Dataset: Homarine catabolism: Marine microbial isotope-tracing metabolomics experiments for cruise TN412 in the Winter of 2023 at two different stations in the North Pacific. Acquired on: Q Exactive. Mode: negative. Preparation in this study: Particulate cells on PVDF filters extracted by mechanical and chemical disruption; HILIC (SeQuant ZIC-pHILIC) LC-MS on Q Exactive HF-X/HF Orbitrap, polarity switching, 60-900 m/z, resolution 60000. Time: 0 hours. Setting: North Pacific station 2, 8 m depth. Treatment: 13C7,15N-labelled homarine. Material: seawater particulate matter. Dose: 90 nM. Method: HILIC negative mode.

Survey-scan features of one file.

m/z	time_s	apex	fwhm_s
213.074	163	1.7e5	11
61.036	163	7.7e4	36
114.935	163	5.3e4	17
95.975	163	5.1e4	52
146.965	164	1.2e5	39
377.983	165	4.6e4	107
293.176	166	5.1e4	41
272.019	166	4.9e4	19
61.017	168	2.8e5	5
154.998	168	5.2e4	11
212.876	168	4.5e4	16
211.278	168	4.4e4	10
199.170	170	5.2e4	24
116.933	171	4.8e4	36
122.035	172	2.7e5	12
199.073	172	5.2e4	8
71.013	172	4.8e4	28
125.071	174	4.9e4	18
94.003	174	4.6e4	13
61.002	174	1.5e5	12
230.105	174	5.3e4	8
114.935	175	8.3e4	17
61.027	176	8.5e4	30
337.906	176	6.2e4	52
61.017	177	3.0e5	6
311.169	179	4.8e4	16
171.138	182	4.6e4	39
122.035	185	1.9e5	7
94.003	185	4.5e4	29
85.040	185	4.5e4	6
81.045	187	5.3e5	22
94.040	187	6.8e4	7
105.045	188	5.1e5	19
122.035	188	2.4e5	11
125.035	188	2.2e5	18
135.067	188	1.6e5	19
96.959	188	5.5e4	10
124.990	188	5.0e4	14
61.001	192	4.5e5	20
61.017	192	2.2e5	17
114.935	192	6.5e4	17
212.132	193	4.5e4	17
61.036	194	7.8e4	8
61.016	195	2.6e5	7
121.028	195	2.5e5	41
546.825	196	4.9e4	18
143.035	197	6.2e4	11
159.030	197	5.7e4	8
179.057	197	4.7e4	8
81.045	199	5.1e5	17
209.045	199	1.1e5	14
109.051	199	6.2e4	32
134.059	199	5.8e4	22
137.054	199	4.4e4	5
151.039	201	6.6e4	30
357.062	202	1.1e5	30
61.017	203	1.9e5	14
235.121	204	9.4e4	112
293.176	205	4.7e4	28
199.170	205	4.6e4	70
120.056	206	5.2e5	4
101.023	206	4.9e4	26
146.024	207	4.7e4	29
182.012	208	1.1e5	13
114.935	208	5.5e4	17
179.057	209	6.8e4	17
61.027	209	5.9e4	6
115.050	209	4.7e4	29
61.036	209	7.2e4	17
96.044	209	5.3e4	17
61.037	209	4.5e4	8
121.051	210	5.3e5	27
114.935	210	6.5e4	12
213.074	211	1.8e5	15
265.130	211	5.3e4	13
272.019	211	4.5e4	28
200.057	211	4.5e4	29
178.026	212	1.0e5	34
146.035	213	1.3e5	17
87.044	216	3.7e5	138
147.056	216	4.9e4	14
237.089	216	4.7e4	40
130.040	217	5.3e5	15
163.062	217	5.3e5	23
171.067	217	4.3e5	31
157.051	217	3.8e5	21
186.078	217	3.5e5	20
146.071	217	2.9e5	32
175.062	217	2.5e5	20
177.078	217	2.5e5	29
172.062	217	2.3e5	19
144.056	217	2.2e5	20
189.078	217	2.2e5	29
198.078	217	2.2e5	19
134.071	217	2.1e5	20
173.083	217	2.0e5	30
149.046	217	2.0e5	20
89.013	217	1.9e5	18
119.060	217	1.8e5	16
116.024	217	1.8e5	11
